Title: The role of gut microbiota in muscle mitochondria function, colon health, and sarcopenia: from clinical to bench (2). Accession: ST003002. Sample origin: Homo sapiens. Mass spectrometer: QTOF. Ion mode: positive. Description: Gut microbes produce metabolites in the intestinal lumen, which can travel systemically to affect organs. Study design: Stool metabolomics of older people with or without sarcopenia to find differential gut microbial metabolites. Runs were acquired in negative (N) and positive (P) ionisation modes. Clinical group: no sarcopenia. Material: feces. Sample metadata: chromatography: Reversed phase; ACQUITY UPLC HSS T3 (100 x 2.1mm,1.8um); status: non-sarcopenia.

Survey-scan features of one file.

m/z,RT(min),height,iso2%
322.2,5.81,3.2e2,-
241.1,5.81,3.0e2,-
407.3,5.82,1.3e3,-
490.2,5.82,1.2e3,-
429.3,5.82,1.0e3,-
207.1,5.82,1.0e3,-
265.2,5.82,8.3e2,-
249.1,5.82,5.1e2,-
400.4,5.83,7.7e2,-
381.3,5.83,4.9e2,-
130.2,5.83,4.1e2,-
450.2,5.84,1.2e3,-
472.2,5.84,6.7e2,-
621.3,5.84,3.5e2,-
107.1,5.84,2.7e2,-
333.1,5.84,4.8e2,-
279.2,5.85,3.5e2,-
247.2,5.85,2.7e2,-
607.3,5.86,1.9e3,-
629.3,5.86,1.3e3,-
389.3,5.86,7.0e2,-
342.2,5.86,3.3e2,-
225.2,5.86,3.0e2,-
482.2,5.87,1.1e3,-
353.2,5.87,1.1e3,-
348.3,5.87,7.1e2,-
504.2,5.87,5.5e2,-
95.1,5.87,3.9e2,-
295.2,5.88,8.0e2,-
321.1,5.89,5.1e2,-
573.2,5.89,4.0e2,-
543.3,5.89,3.5e2,-
235.1,5.90,8.2e2,-
350.2,5.90,3.9e2,-
561.3,5.90,2.9e2,-
399.3,5.90,2.7e2,-
331.2,5.91,1.9e3,-
303.2,5.91,3.3e2,-
405.3,5.92,1.2e3,-
427.2,5.92,9.9e2,-
95.1,5.93,3.2e2,-
213.1,5.94,4.9e2,-
605.3,5.94,3.8e2,-
181.0,5.94,1.4e3,-
265.2,5.94,9.4e2,-
353.2,5.94,5.8e2,-
311.2,5.94,2.6e2,-
241.1,5.95,4.1e2,-
253.2,5.95,2.6e2,-
143.0,5.96,6.9e2,-
325.2,5.97,5.5e2,-
108.0,5.97,3.4e2,-
342.2,5.97,3.3e2,-
341.2,5.97,3.2e2,-
332.2,5.99,7.1e2,-
339.0,5.99,4.7e2,-
95.1,5.99,3.5e2,-
229.1,5.99,3.1e2,-
101.9,6.00,1.4e3,-
283.2,6.00,4.8e2,-
347.2,6.00,3.8e2,-
367.2,6.00,3.4e2,-
541.3,6.00,3.3e2,-
273.1,6.01,1.5e3,-
657.3,6.01,3.0e2,-
416.4,6.02,1.1e3,-
351.2,6.02,4.1e2,-
214.2,6.02,3.6e2,-
349.2,6.03,5.2e2,-
263.0,6.03,5.0e2,-
207.1,6.03,2.9e2,-
321.1,6.04,3.4e2,-
397.2,6.04,6.9e2,-
335.2,6.04,5.6e2,-
263.2,6.04,4.3e2,-
257.0,6.05,1.7e3,-
363.2,6.05,1.0e3,-
105.0,6.05,4.8e2,-
378.2,6.05,4.1e2,-
279.2,6.05,3.7e2,-
281.2,6.05,3.4e2,-
225.2,6.05,2.9e2,-
235.1,6.05,2.7e2,-
274.1,6.06,8.2e2,-
293.2,6.06,4.7e2,-
529.9,6.06,3.0e2,-
309.2,6.07,5.8e2,-
398.3,6.07,5.3e2,-
365.2,6.07,4.4e2,-
323.2,6.08,7.5e2,-
381.3,6.08,5.7e2,-
81.1,6.08,4.3e2,-
95.1,6.09,4.0e2,-
107.1,6.09,4.0e2,-
253.2,6.09,2.8e2,-
483.3,6.09,7.8e2,-
355.2,6.10,3.6e2,-
311.2,6.10,3.3e2,-
395.1,6.11,7.8e2,-
323.1,6.12,1.1e3,-
